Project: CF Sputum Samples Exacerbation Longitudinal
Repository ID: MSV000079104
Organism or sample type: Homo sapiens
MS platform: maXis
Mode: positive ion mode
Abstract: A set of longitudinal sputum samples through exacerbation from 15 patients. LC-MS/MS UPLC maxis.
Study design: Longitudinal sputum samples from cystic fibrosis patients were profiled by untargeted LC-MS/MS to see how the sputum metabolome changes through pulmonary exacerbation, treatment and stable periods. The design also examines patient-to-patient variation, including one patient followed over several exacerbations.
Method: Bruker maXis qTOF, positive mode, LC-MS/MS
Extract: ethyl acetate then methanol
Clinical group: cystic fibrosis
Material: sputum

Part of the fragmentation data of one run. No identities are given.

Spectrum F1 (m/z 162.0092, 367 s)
strong (>30%): 97.9527 106.9608 115.0533 116.9309 117.0579 124.9757 132.0159 133.9817 135.1062 135.1534 136.9734 142.9867 148.1151 158.9715
medium (5-30%): 106.0674 119.0603 120.0809 133.0745 134.0981 138.9510 146.0852 149.1269 151.9864

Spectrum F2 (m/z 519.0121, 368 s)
strong (>30%): 146.9822 459.2522 460.2595
medium (5-30%): 104.1068 110.1081 118.9778 184.0742 184.0973 311.9711 313.2742 314.2857 315.2805 321.9626 363.4502 394.8282 404.4881 420.8651 424.1171 424.4778 433.2283 433.4802 440.2145 442.4806 451.4466 451.4931 451.9922 459.3971 461.5072 477.8658 480.9727 482.8688 498.4949 500.8586 503.1193 507.5066 515.8317

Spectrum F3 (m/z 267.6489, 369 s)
strong (>30%): 104.1048 125.0010 136.9321 154.9476 162.9523 172.9525 174.9461 184.0749 192.9603 210.9714 240.1040
medium (5-30%): 98.9832 112.9920 129.9977 133.0653 150.0396 166.0572 176.9449 178.9333 181.0282 185.9028 200.9545 203.9135 212.1514 221.0847 221.9289 228.9328 228.9781 230.9285 239.9415 247.2501 254.9638

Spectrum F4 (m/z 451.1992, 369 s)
strong (>30%): 313.2754
medium (5-30%): 112.0525 135.0400 136.9361 155.0054 183.0349 192.9655 210.9771 216.0623 220.0295 239.2405 282.2818 283.2978 283.8361 291.9163 316.8553 319.2081 319.8876 331.2163 334.8570 341.2405 351.1306 352.8931 354.9036 365.8863 370.8993 379.2617 379.3469 387.1685 393.2440 402.1899 405.1625 409.1806 410.1716 423.1743 449.2026

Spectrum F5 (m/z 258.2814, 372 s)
strong (>30%): 118.9223 136.9309 154.9421 197.9864 200.9385 218.9368 232.9552 234.9507 236.9476 254.9594
medium (5-30%): 101.9534 106.9608 107.0906 122.9527 140.9333 154.9622 158.9740 172.9513 174.9518 182.9084 182.9380 192.9613 194.9097 194.9486 198.9228 200.9339 206.8770 212.9251 215.0980 215.9541 216.9320 230.9364 235.9444 240.0001 250.9471 252.8707

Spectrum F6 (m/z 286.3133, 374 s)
strong (>30%): 104.1063 112.9924 124.9989 136.9323 154.9441 162.9504 172.9551 180.9610 184.0740 192.9599 198.9702 210.9712 260.9152 268.3024
medium (5-30%): 98.9859 118.9197 130.9730 130.9994 138.9650 142.0530 143.0891 152.9005 153.9382 157.0203 166.0653 178.8800 198.9424 201.0053 212.9261 216.9789 224.9125 226.9047 232.9461 234.9604 269.3003 270.9234

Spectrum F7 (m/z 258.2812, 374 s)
strong (>30%): 112.9941 118.9233 119.0712 136.9326 154.9423 182.9391 198.9226 200.9281 218.9338 236.9488 252.9533
medium (5-30%): 119.0017 138.9345 140.9191 140.9853 156.9929 158.9163 158.9715 163.0244 172.9543 176.9343 180.9221 188.9817 189.1131 192.9558 194.9903 199.9205 212.9203 213.9495 215.0163 216.9380 219.9439 231.8902 232.9704 234.9422 248.9366

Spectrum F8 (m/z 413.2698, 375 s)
strong (>30%): 104.1068 108.0918 119.0907 125.0002 184.0703 194.9347 210.9704 226.9826 237.3008 238.9622 240.1142 252.9150 256.8868 276.8883 281.1801 302.8882 311.2228 313.2061 314.8763 318.8491 319.1725 321.2166 336.8614 337.2039 340.6783 343.2323 350.8772 352.8697 353.4092 356.8484 368.8999 370.8985 371.1613 371.8874 389.2799 390.8954

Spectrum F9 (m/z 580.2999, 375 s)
strong (>30%): 104.1075 105.1119
medium (5-30%): 130.1067 163.9507 165.0892 192.9530 236.9943 238.1261 239.2453 240.9829 277.1566 282.0284 296.0625 312.0519 313.2882 403.2003 411.2484 419.1805 423.8098 431.1981 435.1557 437.2009 440.7533 449.2090 466.3291 467.2099 475.2208 478.2639 479.2655 482.7350 483.2581 533.9598 534.2916 535.2846 536.2893 580.2954

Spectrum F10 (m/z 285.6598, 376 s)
strong (>30%): 104.1081 112.9928 131.0014 167.0450 180.9577 184.0744 192.9608 226.0162 268.3012
medium (5-30%): 91.0828 111.0834 125.0027 136.9321 158.0394 164.1495 184.1135 194.9069 198.9480 208.0162 208.9316 210.9700 223.0599 228.9804 240.9012 251.9033 254.9971 258.0460 259.9420 260.9187 262.9305 267.7390 268.1462 269.3087 269.9237 273.1358

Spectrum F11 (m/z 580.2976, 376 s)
strong (>30%): 104.1087 286.0331 478.2633 479.2733
medium (5-30%): 97.1013 113.9927 155.0093 195.0014 236.9238 258.0406 268.0256 309.1548 364.1411 372.8398 393.1888 397.1251 398.7489 398.8443 410.8087 437.2007 449.1945 450.1958 454.7254 457.1987 475.2213 483.7439 484.7424 496.2755 500.7918 502.2625 508.7327 534.2908 535.7825 552.2969 578.4180 580.2939

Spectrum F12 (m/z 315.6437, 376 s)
strong (>30%): 95.0938 112.0293 112.9894 113.9948 117.9964 131.0049 151.0310 152.9571 158.0427 184.0763 186.9238 192.9591 193.9717 198.9396 214.9200 221.9289 224.9394 232.9334 240.1028 240.9290 242.9256 256.0013 256.0338 258.0428 259.1565 268.1527 269.7585 275.8990 295.1919 296.0548 298.9044 312.0337 313.2021

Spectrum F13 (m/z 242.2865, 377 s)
strong (>30%): 97.9897 101.9494 118.9192 121.0643 132.9322 134.9424 158.9690 163.9711 166.0674 172.9543 174.9834 176.0010 176.9819 178.9839 185.9435 186.9327 193.9578 196.9069 200.9235 208.9489 212.9155 212.9493 214.9900 221.9259
medium (5-30%): 105.0369 109.9724 131.9702 136.9338
weak (<5%): 150.8452

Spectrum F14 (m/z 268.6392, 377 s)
strong (>30%): 112.9915 124.9957 130.0249 136.9335 138.9335 140.9238 154.9449 168.9626 169.9185 184.0744 192.9558 195.9503 197.9836 199.0716 210.9725 226.9393 246.0499
medium (5-30%): 102.9223 104.1048 104.1190 118.9170 122.9703 128.9899 162.9467 163.0219 174.9491 180.9581 188.9243 211.0311 214.9608 222.0178 223.1193 241.0403 241.9588

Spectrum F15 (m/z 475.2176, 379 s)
strong (>30%): 118.9214 123.0167 135.1233 154.9421 162.9507 296.1924 321.2559 346.9886 362.8434 366.8535 381.2564 387.1663 402.2058 405.1678 410.8409 415.1938 415.8460 451.2185 465.5644 475.2179
medium (5-30%): 174.9518 208.1240 210.9673 243.0590 302.8847 331.0171 346.9627 361.0903 369.1445 386.6535 411.0144 412.8280 415.0266 420.2161 452.8473 459.2223

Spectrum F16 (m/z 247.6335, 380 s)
strong (>30%): 95.0841 115.9945 118.9214 134.9383 136.9314 138.9275 154.9425 155.0762 159.1071 165.9008 166.9354 171.9246 174.9018 178.9120 180.9462 184.9517 188.9216 190.9375 191.9425 193.1355 197.0997 203.1072 212.9261 212.9900 222.9261 229.1496 230.9305 231.9296 241.9371
medium (5-30%): 137.0060 144.0262 148.0715 160.9222 176.9819 225.9254

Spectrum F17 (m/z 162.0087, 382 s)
strong (>30%): 101.9514 105.0593 115.9709 116.9352 119.9567 120.9374 122.1067 133.9783 134.0935 135.0886 135.1071 137.9791 149.1171 152.9512 154.9647
medium (5-30%): 116.1274 145.1701

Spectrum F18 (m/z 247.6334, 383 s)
strong (>30%): 112.9962 135.0793 140.9569 153.0235 154.0815 162.9355 162.9558 170.9578 173.9293 184.9516 186.9055 187.0361 188.9133 192.9198 194.9124 197.0438 200.9563 202.9626 205.0690 205.1203 212.1456 230.9245 231.0122
medium (5-30%): 105.0001 115.9559 116.9266 131.0074 182.0186 191.1273 203.0590 218.9357 232.9430

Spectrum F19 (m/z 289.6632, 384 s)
strong (>30%): 104.1090 131.0026 167.0518 184.0764 215.0396 222.9291 237.0984 237.1965 237.9972 240.0384 240.1019 244.9373 256.0041 264.9597 272.8727 272.9911 282.0329
medium (5-30%): 112.9864 140.0063 141.0420 143.0367 193.9634 226.9796 227.9431 231.0455 239.9354 241.9371 247.1187 249.1344 253.9606 258.0207 261.1660 269.1574 271.9694 281.8780

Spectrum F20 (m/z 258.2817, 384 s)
strong (>30%): 104.1081 118.9210 136.9314 154.9424 172.9490 180.9569 192.9613 198.9227 216.9355 236.9501
medium (5-30%): 104.1251 125.0026 127.0063 127.0354 134.9452 160.9373 162.9558 173.9293 175.0044 178.9439 184.0730 185.0897 200.9355 210.9183 210.9657 211.9311 212.9290 212.9841 223.9406 234.9355 235.0985 237.7363 237.8713 237.9511 252.9609 254.9600

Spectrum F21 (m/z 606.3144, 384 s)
strong (>30%): 104.1083 504.2742
medium (5-30%): 184.0676 216.9759 218.1119 236.9834 240.0957 284.9973 288.0504 321.2024 322.2376 339.2832 358.2483 358.8663 400.6866 422.8639 434.2760 446.1596 446.2089 457.2242 464.2299 472.2441 475.2318 476.2140 484.8037 498.2209 501.2355 502.2402 503.1862 508.9167 521.3517 544.3386 552.8080 560.3145 561.2949 606.3081

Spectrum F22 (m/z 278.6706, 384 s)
strong (>30%): 104.1077 112.9921 162.9467 184.0755 210.9689
medium (5-30%): 111.1191 125.0003 131.0028 134.9446 136.9310 139.0310 154.9415 158.0379 159.0468 172.9544 179.0052 179.0824 180.9544 181.0211 185.0796 192.9607 208.0067 208.8999 212.9493 217.9386 228.9793 230.9547 231.9417 235.1199 236.9820 240.0329 245.1329 253.9257 258.0510

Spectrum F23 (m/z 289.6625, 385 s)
strong (>30%): 116.9632 118.9170 120.0853 131.9885 143.9784 150.0348 158.0319 163.0168 168.9885 180.9581 184.0763 190.9072 191.9425 192.9281 194.9208 198.9256 203.0505 204.9180 206.9113 218.9622 220.9397 226.0152 228.8936 230.9335 231.8993 234.9458 236.9912 237.9928 240.0278 242.9004 253.1176 256.9346 261.1595 269.8958 270.1149 280.8598

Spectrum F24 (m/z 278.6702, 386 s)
strong (>30%): 104.1068 112.9921 124.9995 131.0026 134.9433 136.9291 152.9536 158.0394 162.9447 163.0270 169.0998 171.9627 180.9595 184.0741 196.9181 198.9593 202.9556 204.9550 223.0018 236.9514 240.0388 248.9480 254.0732 259.7880
medium (5-30%): 97.9661 154.9434 192.9554 205.1117 207.0488 216.1032 229.0201 241.0094 242.9163 250.9408 254.9924 258.0463

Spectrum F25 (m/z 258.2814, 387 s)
strong (>30%): 119.0929 136.9298 168.9290 190.9457 198.9205 200.9283 201.9197 216.9286 217.9368 218.9410 219.9364 234.9379 236.9511 237.9490 254.9738
medium (5-30%): 104.1048 118.9234 126.0705 135.9203 137.0316 143.9856 155.0093 162.9496 166.0674 172.9490 176.9422 180.9569 194.9124 194.9764 204.9408 208.9172 216.9877 230.9305 235.9415 252.9521 256.2970

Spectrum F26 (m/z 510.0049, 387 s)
strong (>30%): 184.0755 339.2922
medium (5-30%): 104.1100 155.0142 167.9862 173.0223 210.8923 217.0610 247.0686 264.2788 283.2195 306.2119 329.8956 332.1333 332.8663 340.0137 340.2927 354.3302 360.2437 371.1739 372.8938 385.0273 388.9034 389.8887 400.0494 423.3551 441.0583 447.2329 449.2307 466.9310 467.2578 486.9357 507.2614 507.2928 507.9833 508.2757

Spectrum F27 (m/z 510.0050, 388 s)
strong (>30%): 104.1102 184.0744 339.2912 448.2291 508.2826
medium (5-30%): 135.1187 149.1342 167.9820 296.2266 321.1310 340.2910 352.8669 366.3204 373.8550 384.2583 394.0337 406.8932 407.8718 414.3903 417.0888 428.8555 429.2021 434.8403 441.0333 446.8492 447.2283 447.2696 451.4931 462.8226 462.8482 484.2561 491.0284 500.6849 507.2773 508.3512 508.3916

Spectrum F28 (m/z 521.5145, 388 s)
strong (>30%): 104.1080 184.0733 339.2868 498.4909 504.3496
medium (5-30%): 105.1103 124.9996 153.0211 185.0800 194.9930 226.9527 259.7592 265.2503 308.1234 332.1188 356.8672 366.1071 382.2869 395.9877 416.2966 419.3272 424.4655 432.4862 433.4801 437.7751 442.4948 451.2225 451.4930 454.0047 456.1380 475.0638 480.4927 481.2084 484.7993 491.4828 498.1809

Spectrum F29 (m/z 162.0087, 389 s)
strong (>30%): 97.9878 104.0114 107.0741 115.9688 118.0656 119.0733 120.0788 121.0643 122.0166 122.9593 124.9712 128.0603 131.0505 132.0479 133.9809 134.1026 134.9799 135.1090 140.0322 145.0740 146.0755 149.1171 152.9595
medium (5-30%): 88.9492 97.9582 146.1116

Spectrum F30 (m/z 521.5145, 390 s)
strong (>30%): 184.0752 498.5038 507.5052
medium (5-30%): 104.1085 150.1323 150.9699 258.1163 260.0544 350.0724 370.4036 388.8638 408.2954 419.1764 424.4772 424.8839 426.8388 427.7974 433.2067 433.9816 442.4853 446.7946 451.4825 454.3605 458.3100 460.5154 460.9853 476.2618 480.4939 481.0120 492.8559 498.9985 500.7953 502.3651 507.9833 508.0955 519.3254

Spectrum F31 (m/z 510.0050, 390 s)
strong (>30%): 104.1079 105.1083 135.0562 155.0142 184.0738 316.9011 339.2862 407.8492 429.3244 430.8512 438.0083 471.2629 492.3347 506.3608 508.2821 508.3770
medium (5-30%): 135.1140 157.1276 185.9435 207.2092 222.1987 233.1314 260.0447 312.9702 357.8604 363.9019 368.2923 370.8749 431.8781 442.8239 447.2317 450.8336 464.8776 480.4622 485.1456 507.2972

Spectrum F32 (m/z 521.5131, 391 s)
strong (>30%): 104.1075 163.0625 176.0644 184.0745 184.1026 185.0811 256.3065 264.1559 277.1334 339.2834 339.3105 360.8937 388.8638 404.8484 406.4999 422.9334 424.4802 424.9905 442.4973 442.9956 444.0057 446.8703 451.4848 455.8337 461.0622 478.8190 480.4883 480.9814 481.4879 498.4988 499.0002 507.5089 507.9942 519.3179
medium (5-30%): 258.1131 277.0340

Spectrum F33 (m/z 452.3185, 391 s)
strong (>30%): 280.3030 298.3116 370.8902
medium (5-30%): 137.1341 149.1342 155.0115 170.1807 199.0575 248.9397 281.3018 282.3125 290.8936 291.0702 294.0487 304.0565 305.8951 320.1083 323.8759 330.8904 334.8591 336.8760 338.1960 338.8954 341.1780 341.2332 344.8640 348.1277 359.8812 378.2764 379.2833 385.1913 389.8534 404.8630 428.8435 430.1923 443.5152

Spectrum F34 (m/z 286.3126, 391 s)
strong (>30%): 92.9671 100.0772 118.9247 120.9527 136.9287 138.9595 148.8972 154.9438 189.0611 200.9291 215.0075 224.9453 225.9075 234.9612 241.0403 252.9452 260.9377
medium (5-30%): 102.9303 140.9616 157.0951 164.9435 172.9569 196.9209 198.9115 209.0438 213.0016 219.0918 226.9137 231.0303 234.9368 242.9194 245.9344 247.8952 251.1016 260.9120 279.0749

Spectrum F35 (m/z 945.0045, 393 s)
strong (>30%): 104.1113 348.8781 353.1885 367.2580 528.2634 530.3741 569.2211 644.0041 660.9577 729.1725 732.1635 742.5447 744.0260 788.9484 789.4236 804.6723 808.6176 820.9847 833.1067 849.5062 854.7812 942.6488 945.0084
medium (5-30%): 285.3569 322.2626 346.0995 491.0681 674.2604 797.8615 834.6757 861.0884 894.0135

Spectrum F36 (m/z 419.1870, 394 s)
strong (>30%): 419.1818
medium (5-30%): 98.9832 104.0114 136.9571 145.0551 154.9325 156.9355 177.0984 184.0730 214.9258 222.0297 236.9912 252.8929 262.8895 272.8234 284.3258 284.8831 290.8903 291.2298 292.1305 293.0837 296.8915 301.8846 317.2165 320.8984 334.9173 338.0569 338.9210 339.2205 340.0908 347.2333 350.8772 361.2378 374.0166 376.3604 389.9948

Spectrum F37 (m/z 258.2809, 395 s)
strong (>30%): 97.0640 116.9697 128.9538 133.9736 152.9472 164.9256 168.9264 181.9032 182.1287 200.0105 200.9235 216.9303 218.9375 224.9483 228.9267 230.9310 234.9426 235.9465 236.9509 237.9461 239.9539 241.9309 252.9506 254.9596
medium (5-30%): 141.9676 156.0666 163.9736 198.9209 199.9261 202.9257 244.9741 248.8329 248.9366 253.9669 255.1894
weak (<5%): 172.9517

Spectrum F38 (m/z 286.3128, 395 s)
strong (>30%): 102.9445 110.9744 118.9192 136.9328 162.9482 172.9561 204.9208 213.9262 219.0965 219.9174 222.9041 239.9323
medium (5-30%): 122.0144 134.9429 154.9473 176.9687 184.9435 197.9780 198.9159 210.9712 212.9899 217.0258 228.8966 230.9366 232.9400 233.9647 234.9305 240.0340 240.9568 244.9170 246.9435 248.9334 252.9234 267.1661 269.9261 280.9472

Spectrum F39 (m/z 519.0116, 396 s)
strong (>30%): 104.1068 125.0691 184.0892 348.1239 374.8600 411.8177 451.4898 459.2874 461.2716 473.2689 474.2728 498.4990 507.4973 516.3068 517.3047 517.3800
medium (5-30%): 104.1251 133.0928 140.9640 196.2038 295.1931 353.1287 383.4434 404.1879 413.2689 424.4713 425.0767 431.8822 432.8423 455.4429 457.8969 472.3133 480.4825 490.4641 493.2757 498.2964

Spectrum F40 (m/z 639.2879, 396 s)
strong (>30%): 477.2345 639.2933
medium (5-30%): 184.0703 210.1271 210.9732 279.1680 317.0021 337.0002 352.3251 373.0121 379.1105 381.3069 387.8362 392.0412 405.0486 430.4152 436.0654 439.2421 450.8379 458.8300 459.2179 459.7243 477.5178 477.7265 478.2458 478.9627 479.7732 482.8076 492.7631 495.2438 504.3163 543.0345 545.3140 549.2668 555.2720 599.2304
